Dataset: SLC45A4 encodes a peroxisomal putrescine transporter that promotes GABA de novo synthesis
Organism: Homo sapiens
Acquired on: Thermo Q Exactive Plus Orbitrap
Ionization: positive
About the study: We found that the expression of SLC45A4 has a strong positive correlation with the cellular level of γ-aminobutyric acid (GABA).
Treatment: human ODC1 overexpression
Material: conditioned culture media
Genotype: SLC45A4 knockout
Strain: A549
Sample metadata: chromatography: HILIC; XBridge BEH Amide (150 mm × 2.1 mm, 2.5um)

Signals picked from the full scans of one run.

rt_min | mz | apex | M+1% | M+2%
15.33 | 584.357 | 4.0e4 | - | -
15.33 | 259.115 | 4.3e4 | - | -
15.34 | 194.139 | 3.8e4 | - | -
15.35 | 628.383 | 4.0e4 | - | -
15.35 | 540.330 | 3.9e4 | - | -
15.35 | 144.928 | 8.3e4 | - | -
15.35 | 225.110 | 3.9e4 | - | -
15.35 | 128.107 | 3.9e4 | - | -
15.36 | 203.934 | 5.5e4 | - | -
15.39 | 650.396 | 4.9e4 | - | -
15.39 | 157.170 | 4.3e4 | - | -
15.39 | 415.780 | 4.1e4 | - | -
15.40 | 335.181 | 4.1e4 | - | -
15.41 | 104.993 | 1.7e5 | - | -
15.42 | 437.793 | 3.9e4 | - | -
15.42 | 175.119 | 3.9e4 | - | -
15.43 | 184.889 | 6.6e4 | - | -
15.43 | 606.370 | 5.6e4 | - | -
15.43 | 420.279 | 5.4e4 | - | -
15.43 | 197.128 | 3.9e4 | - | -
15.44 | 459.304 | 7.7e4 | - | -
15.47 | 451.288 | 5.5e4 | - | -
15.48 | 473.302 | 4.8e4 | - | -
15.48 | 281.159 | 3.8e4 | - | -
15.48 | 143.082 | 4.1e4 | - | -
15.50 | 223.046 | 4.3e4 | - | -
15.53 | 329.007 | 4.6e4 | - | -
15.53 | 143.118 | 7.0e4 | - | -
15.53 | 186.996 | 7.0e4 | - | -
15.53 | 226.034 | 4.3e4 | - | -
15.53 | 724.469 | 4.1e4 | - | -
15.54 | 281.048 | 7.6e4 | - | -
15.54 | 119.086 | 6.5e4 | - | -
15.54 | 150.076 | 4.8e4 | - | -
15.54 | 168.946 | 4.4e4 | - | -
15.54 | 202.108 | 3.9e4 | - | -
15.55 | 257.933 | 4.4e4 | - | -
15.56 | 473.301 | 4.4e4 | - | -
15.56 | 407.262 | 4.0e4 | - | -
15.56 | 363.213 | 3.9e4 | - | -
15.57 | 416.249 | 1.1e5 | - | -
15.57 | 446.260 | 4.7e4 | - | -
15.57 | 184.097 | 4.4e4 | - | -
15.57 | 386.202 | 3.9e4 | - | -
15.58 | 222.005 | 7.6e4 | - | -
15.58 | 166.055 | 4.9e4 | - | -
15.58 | 371.252 | 4.7e4 | - | -
15.58 | 163.097 | 4.1e4 | - | -
15.60 | 247.004 | 1.4e5 | - | -
15.60 | 206.028 | 9.2e4 | - | -
15.60 | 284.134 | 4.1e4 | - | -
15.61 | 261.131 | 4.3e4 | - | -
15.61 | 167.049 | 1.2e5 | - | -
15.62 | 166.052 | 9.3e4 | - | -
15.62 | 94.066 | 4.1e4 | - | -
15.62 | 222.055 | 3.9e4 | - | -
15.63 | 140.002 | 1.1e5 | - | -
15.63 | 175.001 | 1.0e5 | - | -
15.63 | 262.982 | 5.6e4 | - | -
15.63 | 240.108 | 5.3e4 | - | -
15.63 | 226.165 | 4.7e4 | - | -
15.63 | 224.018 | 3.8e4 | - | -
15.63 | 372.223 | 1.5e5 | - | -
15.63 | 231.084 | 5.9e4 | - | -
15.63 | 124.024 | 5.3e4 | - | -
15.63 | 200.005 | 5.0e4 | - | -
15.63 | 191.103 | 4.0e4 | - | -
15.63 | 220.044 | 3.9e4 | - | -
15.64 | 184.046 | 1.5e5 | - | -
15.64 | 203.223 | 7.3e4 | - | -
15.64 | 280.954 | 5.2e4 | - | -
15.64 | 302.244 | 4.0e4 | - | -
15.64 | 104.107 | 1.2e5 | - | -
15.64 | 200.023 | 1.1e5 | - | -
15.64 | 190.108 | 4.5e4 | - | -
15.64 | 433.284 | 4.0e4 | - | -
15.65 | 152.203 | 9.5e4 | - | -
15.65 | 430.265 | 7.3e4 | - | -
15.65 | 139.012 | 4.4e4 | - | -
15.65 | 365.106 | 4.0e4 | - | -
15.65 | 111.017 | 3.8e4 | - | -
15.66 | 225.072 | 1.4e5 | - | -
15.66 | 298.186 | 1.2e5 | - | -
15.66 | 183.062 | 7.6e4 | - | -
15.66 | 241.050 | 6.9e4 | - | -
15.66 | 474.291 | 6.9e4 | - | -
15.66 | 222.113 | 6.2e4 | - | -
15.66 | 120.102 | 5.1e4 | - | -
15.66 | 266.124 | 4.1e4 | - | -
15.66 | 358.207 | 1.5e5 | - | -
15.66 | 402.234 | 9.5e4 | - | -
15.66 | 252.171 | 8.2e4 | - | -
15.66 | 87.067 | 7.6e4 | - | -
15.66 | 145.097 | 6.1e4 | - | -
15.66 | 141.102 | 4.6e4 | - | -
15.66 | 259.115 | 4.4e4 | - | -
15.67 | 200.989 | 5.5e4 | - | -
15.67 | 255.120 | 5.3e4 | - | -
15.67 | 245.100 | 4.8e4 | - | -
15.67 | 157.170 | 4.4e4 | - | -
15.67 | 113.108 | 1.7e5 | - | -
15.67 | 253.128 | 1.4e5 | - | -
15.67 | 685.282 | 8.5e4 | - | -
15.67 | 386.239 | 7.6e4 | - | -
15.67 | 244.166 | 6.8e4 | - | -
15.67 | 208.118 | 6.4e4 | - | -
15.67 | 206.078 | 6.1e4 | - | -
15.67 | 134.118 | 5.2e4 | - | -
15.67 | 139.135 | 5.2e4 | - | -
15.67 | 131.082 | 5.1e4 | - | -
15.67 | 211.095 | 4.1e4 | - | -
15.67 | 216.160 | 4.0e4 | - | -
15.68 | 165.076 | 1.2e5 | - | -
15.68 | 606.370 | 4.7e4 | - | -
15.68 | 286.150 | 3.8e4 | - | -
15.69 | 343.646 | 2.3e5 | - | -
15.69 | 254.124 | 1.2e5 | - | -
15.69 | 342.212 | 7.7e4 | - | -
15.69 | 205.107 | 6.1e4 | - | -
15.69 | 241.105 | 5.8e4 | - | -
15.69 | 162.113 | 4.9e4 | - | -
15.70 | 152.071 | 1.0e5 | - | -
15.70 | 121.040 | 8.3e4 | - | -
15.70 | 227.089 | 4.4e4 | - | -
15.70 | 158.067 | 3.8e4 | - | -
15.70 | 90.092 | 1.3e5 | - | -
15.70 | 75.100 | 7.7e4 | - | -
15.70 | 503.330 | 5.7e4 | - | -
15.70 | 76.076 | 5.0e4 | - | -
15.70 | 368.254 | 4.9e4 | - | -
15.70 | 266.160 | 4.9e4 | - | -
15.70 | 183.113 | 4.4e4 | - | -
15.70 | 176.997 | 3.8e4 | - | -
15.71 | 226.129 | 2.3e5 | - | -
15.71 | 328.197 | 2.1e5 | - | -
15.71 | 235.118 | 1.6e5 | - | -
15.71 | 174.113 | 1.1e5 | - | -
15.71 | 103.039 | 6.7e4 | - | -
15.71 | 460.276 | 6.6e4 | - | -
15.71 | 112.040 | 5.3e4 | - | -
15.71 | 117.066 | 5.2e4 | - | -
15.71 | 146.092 | 5.0e4 | - | -
15.71 | 342.177 | 5.0e4 | - | -
15.71 | 224.186 | 4.1e4 | - | -
15.71 | 327.201 | 4.1e4 | - | -
15.71 | 103.051 | 4.0e4 | - | -
15.71 | 191.103 | 4.0e4 | - | -
15.71 | 267.144 | 7.2e4 | - | -
15.71 | 119.082 | 5.5e4 | - | -
15.73 | 254.160 | 1.8e5 | - | -
15.73 | 128.107 | 4.3e4 | - | -
15.73 | 224.121 | 3.8e4 | - | -
15.73 | 234.170 | 1.2e5 | - | -
15.73 | 175.119 | 7.1e4 | - | -
15.73 | 150.113 | 4.5e4 | - | -
15.73 | 193.119 | 4.0e4 | - | -
15.74 | 178.108 | 1.0e5 | - | -
15.74 | 203.053 | 4.5e4 | - | -
15.74 | 153.103 | 4.2e4 | - | -
15.74 | 127.050 | 3.9e4 | - | -
15.74 | 162.076 | 1.8e5 | - | -
15.74 | 141.114 | 9.2e4 | - | -
15.74 | 138.055 | 9.0e4 | - | -
15.74 | 119.086 | 7.8e4 | - | -
15.74 | 370.244 | 5.1e4 | - | -
15.74 | 182.082 | 4.9e4 | - | -
15.74 | 281.159 | 4.5e4 | - | -
15.74 | 245.100 | 4.3e4 | - | -
15.74 | 504.302 | 4.0e4 | - | -
15.75 | 262.907 | 8.5e4 | - | -
15.75 | 228.123 | 8.1e4 | - | -
15.75 | 164.092 | 8.7e4 | - | -
15.75 | 259.129 | 4.1e4 | - | -
15.76 | 159.113 | 5.4e4 | - | -
15.76 | 280.175 | 4.7e4 | - | -
15.76 | 114.055 | 3.9e4 | - | -
15.77 | 429.275 | 5.6e4 | - | -
15.77 | 218.139 | 5.4e4 | - | -
15.77 | 564.360 | 4.9e4 | - | -
15.77 | 167.118 | 4.6e4 | - | -
15.77 | 433.284 | 3.9e4 | - | -
15.77 | 99.045 | 8.1e4 | - | -
15.77 | 202.107 | 5.0e4 | - | -
15.77 | 161.092 | 4.4e4 | - | -
15.77 | 113.054 | 4.0e4 | - | -
15.78 | 96.045 | 1.2e5 | - | -
15.78 | 143.056 | 1.1e5 | - | -
15.79 | 188.128 | 2.3e5 | - | -
15.79 | 147.065 | 6.2e4 | - | -
15.79 | 158.081 | 6.0e4 | - | -
15.79 | 204.123 | 5.7e4 | - | -
15.79 | 189.123 | 4.4e4 | - | -
15.79 | 212.128 | 4.1e4 | - | -
15.80 | 298.150 | 7.1e4 | - | -
15.80 | 180.087 | 6.8e4 | - | -
15.80 | 160.097 | 6.2e4 | - | -
15.80 | 132.066 | 5.7e4 | - | -
15.80 | 148.061 | 5.7e4 | - | -
15.80 | 318.264 | 5.7e4 | - | -
15.80 | 199.046 | 5.5e4 | - | -
15.80 | 184.097 | 4.6e4 | - | -
15.80 | 216.123 | 4.2e4 | - | -
15.80 | 173.092 | 4.0e4 | - | -
15.80 | 98.072 | 3.8e4 | - | -
15.80 | 219.134 | 1.8e5 | - | -
15.80 | 141.041 | 1.2e5 | - | -
15.80 | 146.081 | 1.1e5 | - | -
15.80 | 113.035 | 7.7e4 | - | -
15.80 | 237.134 | 7.1e4 | - | -
15.80 | 680.443 | 6.2e4 | - | -
15.80 | 268.176 | 4.8e4 | - | -
15.80 | 216.160 | 4.1e4 | - | -
15.81 | 168.066 | 4.8e4 | - | -
15.81 | 117.030 | 4.8e4 | - | -
15.81 | 302.269 | 4.1e4 | - | -
15.81 | 144.066 | 4.8e4 | - | -
15.82 | 133.061 | 4.9e4 | - | -
15.82 | 365.106 | 4.6e4 | - | -
15.82 | 158.067 | 4.3e4 | - | -
15.83 | 132.077 | 7.6e4 | - | -
15.84 | 145.061 | 7.4e4 | - | -
15.84 | 96.056 | 5.6e4 | - | -
15.84 | 206.129 | 4.1e4 | - | -
15.84 | 305.159 | 1.4e5 | - | -
15.84 | 120.066 | 1.1e5 | - | -
15.84 | 161.081 | 1.1e5 | - | -
15.84 | 249.073 | 7.3e4 | - | -
15.84 | 210.113 | 6.5e4 | - | -
15.84 | 98.061 | 5.9e4 | - | -
15.84 | 240.925 | 5.6e4 | - | -
15.84 | 158.056 | 4.9e4 | - | -
15.84 | 429.275 | 4.2e4 | - | -
15.84 | 606.370 | 4.0e4 | - | -
15.85 | 222.062 | 9.7e4 | - | -
15.85 | 188.092 | 6.3e4 | - | -
15.85 | 336.202 | 4.1e4 | - | -
15.86 | 86.061 | 1.5e5 | - | -
15.86 | 177.112 | 8.1e4 | - | -
15.87 | 183.102 | 1.4e5 | - | -
15.87 | 170.137 | 4.2e4 | - | -
15.87 | 212.128 | 3.9e4 | - | -
15.87 | 206.103 | 5.0e4 | - | -
15.88 | 90.056 | 1.9e5 | - | -
15.88 | 176.103 | 7.6e4 | - | -
15.88 | 175.108 | 6.9e4 | - | -
15.88 | 224.186 | 3.9e4 | - | -
15.89 | 147.076 | 1.5e5 | - | -
15.89 | 159.077 | 6.1e4 | - | -
15.89 | 220.118 | 5.8e4 | - | -
15.89 | 194.139 | 4.2e4 | - | -
15.89 | 183.113 | 4.0e4 | - | -
15.90 | 322.186 | 1.5e5 | - | -
15.90 | 223.046 | 5.5e4 | - | -
15.90 | 237.164 | 3.8e4 | - | -
15.90 | 120.102 | 3.8e4 | - | -
15.90 | 182.139 | 4.1e4 | - | -
15.91 | 186.113 | 8.5e4 | - | -
15.91 | 106.050 | 6.8e4 | - | -
15.91 | 138.030 | 5.4e4 | - | -
15.91 | 228.150 | 4.1e4 | - | -
15.92 | 313.257 | 2.3e5 | - | -
15.92 | 114.067 | 5.7e4 | - | -
15.92 | 266.124 | 5.5e4 | - | -
15.92 | 473.301 | 4.6e4 | - | -
15.92 | 433.284 | 4.5e4 | - | -
15.92 | 209.078 | 4.0e4 | - | -
15.92 | 169.122 | 4.0e4 | - | -
15.92 | 173.129 | 3.9e4 | - | -
15.93 | 262.165 | 5.5e4 | - | -
15.93 | 296.170 | 5.4e4 | - | -
15.93 | 224.121 | 4.3e4 | - | -
15.93 | 240.108 | 4.2e4 | - | -
15.93 | 272.258 | 3.8e4 | - | -
15.93 | 414.270 | 3.8e4 | - | -
15.93 | 227.089 | 3.9e4 | - | -
15.93 | 185.081 | 3.8e4 | - | -
15.94 | 168.066 | 4.3e4 | - | -
15.94 | 206.067 | 4.2e4 | - | -
15.94 | 187.144 | 4.1e4 | - | -
15.94 | 240.990 | 4.4e4 | - | -
15.95 | 300.892 | 7.3e4 | - | -
15.96 | 153.103 | 4.0e4 | - | -
15.96 | 191.092 | 5.4e4 | - | -
15.96 | 250.057 | 4.2e4 | - | -
15.96 | 128.107 | 4.2e4 | - | -
15.96 | 222.170 | 3.9e4 | - | -
15.96 | 429.275 | 3.9e4 | - | -
15.96 | 216.160 | 3.8e4 | - | -
15.97 | 211.133 | 4.6e4 | - | -
15.97 | 84.045 | 4.5e4 | - | -
15.98 | 110.072 | 5.6e4 | - | -
15.98 | 167.107 | 6.3e4 | - | -
15.98 | 207.159 | 4.2e4 | - | -
16.00 | 181.170 | 4.1e4 | - | -
16.00 | 446.260 | 4.0e4 | - | -
16.00 | 214.180 | 3.9e4 | - | -
16.01 | 115.076 | 8.0e4 | - | -
16.01 | 170.137 | 4.1e4 | - | -
16.01 | 194.139 | 3.9e4 | - | -
16.01 | 365.106 | 3.9e4 | - | -
16.02 | 119.082 | 4.3e4 | - | -
16.02 | 268.176 | 4.1e4 | - | -
16.02 | 193.123 | 4.0e4 | - | -
16.03 | 360.223 | 1.2e5 | - | -
16.03 | 169.086 | 7.0e4 | - | -
16.03 | 201.123 | 4.8e4 | - | -
16.03 | 227.212 | 4.3e4 | - | -
16.03 | 213.160 | 4.3e4 | - | -
16.03 | 130.050 | 9.4e4 | - | -
16.03 | 213.148 | 4.4e4 | - | -
16.03 | 168.066 | 3.9e4 | - | -
16.04 | 141.091 | 5.5e4 | - | -
16.04 | 214.988 | 4.3e4 | - | -
16.05 | 216.123 | 4.3e4 | - | -
16.06 | 131.045 | 1.1e5 | - | -
16.06 | 296.170 | 4.9e4 | - | -
16.06 | 126.055 | 4.3e4 | - | -
16.07 | 415.780 | 4.2e4 | - | -
16.07 | 181.122 | 3.8e4 | - | -
16.09 | 144.928 | 3.9e4 | - | -
16.09 | 256.264 | 3.9e4 | - | -
16.10 | 206.028 | 3.8e4 | - | -
16.10 | 123.117 | 4.4e4 | - | -
16.10 | 326.196 | 3.9e4 | - | -
16.10 | 76.076 | 3.8e4 | - | -
16.12 | 243.084 | 3.8e4 | - | -
16.12 | 124.040 | 4.1e4 | - | -
16.13 | 194.147 | 4.5e4 | - | -
16.14 | 166.086 | 1.2e5 | - | -
16.14 | 171.113 | 4.0e4 | - | -
16.15 | 111.067 | 4.2e4 | - | -
16.16 | 123.085 | 8.6e4 | - | -
16.16 | 114.055 | 4.8e4 | - | -
16.17 | 173.081 | 3.9e4 | - | -
16.17 | 327.201 | 4.4e4 | - | -
16.19 | 98.072 | 3.9e4 | - | -
16.19 | 168.066 | 3.9e4 | - | -
16.20 | 130.159 | 4.0e4 | - | -
16.20 | 250.057 | 3.9e4 | - | -
16.21 | 268.176 | 4.1e4 | - | -
16.22 | 206.129 | 4.3e4 | - | -
16.23 | 195.114 | 7.9e4 | - | -
16.23 | 205.143 | 6.9e4 | - | -
16.23 | 201.073 | 4.1e4 | - | -
16.23 | 205.107 | 4.0e4 | - | -
16.23 | 146.092 | 3.8e4 | - | -
16.23 | 433.284 | 4.1e4 | - | -
16.23 | 170.137 | 3.9e4 | - | -
16.24 | 520.333 | 7.8e4 | - | -
16.24 | 606.370 | 4.2e4 | - | -
16.24 | 222.149 | 3.9e4 | - | -
16.25 | 503.330 | 5.4e4 | - | -
16.25 | 109.102 | 4.9e4 | - | -
16.25 | 193.123 | 4.3e4 | - | -
16.25 | 123.117 | 4.2e4 | - | -
16.27 | 344.207 | 6.7e4 | - | -
16.27 | 143.082 | 4.6e4 | - | -
16.27 | 224.186 | 4.2e4 | - | -
16.28 | 564.360 | 5.0e4 | - | -
16.28 | 207.123 | 3.9e4 | - | -
16.28 | 278.212 | 3.8e4 | - | -
16.28 | 302.196 | 4.3e4 | - | -
16.28 | 244.166 | 4.1e4 | - | -
16.29 | 217.118 | 5.5e4 | - | -
16.30 | 237.164 | 4.6e4 | - | -
16.30 | 125.096 | 4.3e4 | - | -
16.31 | 119.086 | 8.3e4 | - | -
16.31 | 266.124 | 4.8e4 | - | -
16.31 | 100.087 | 4.7e4 | - | -
16.31 | 253.044 | 4.0e4 | - | -
16.31 | 194.139 | 3.8e4 | - | -
16.31 | 193.119 | 5.5e4 | - | -
16.31 | 414.270 | 3.9e4 | - | -
16.32 | 162.113 | 4.1e4 | - | -
16.33 | 124.097 | 1.1e5 | - | -
16.33 | 272.258 | 4.3e4 | - | -
16.33 | 186.149 | 4.2e4 | - | -
16.33 | 170.137 | 4.0e4 | - | -
16.34 | 230.989 | 4.3e4 | - | -
16.34 | 200.989 | 4.1e4 | - | -
16.34 | 282.119 | 5.8e4 | - | -
16.34 | 247.004 | 4.8e4 | - | -
16.35 | 190.108 | 4.9e4 | - | -
16.35 | 101.035 | 8.6e4 | - | -
16.36 | 205.107 | 4.3e4 | - | -
16.36 | 336.202 | 4.0e4 | - | -
16.36 | 163.112 | 1.1e5 | - | -
16.36 | 172.097 | 8.4e4 | - | -
16.36 | 389.258 | 6.1e4 | - | -
16.36 | 399.249 | 4.9e4 | - | -
16.36 | 181.122 | 4.5e4 | - | -
16.36 | 268.176 | 4.3e4 | - | -
16.36 | 98.072 | 4.1e4 | - | -
16.37 | 170.118 | 1.7e5 | - | -
16.37 | 280.163 | 1.6e5 | - | -
16.37 | 257.179 | 9.0e4 | - | -
16.37 | 481.317 | 7.0e4 | - | -
16.37 | 124.040 | 4.2e4 | - | -
16.37 | 203.092 | 4.0e4 | - | -
16.37 | 128.107 | 4.0e4 | - | -
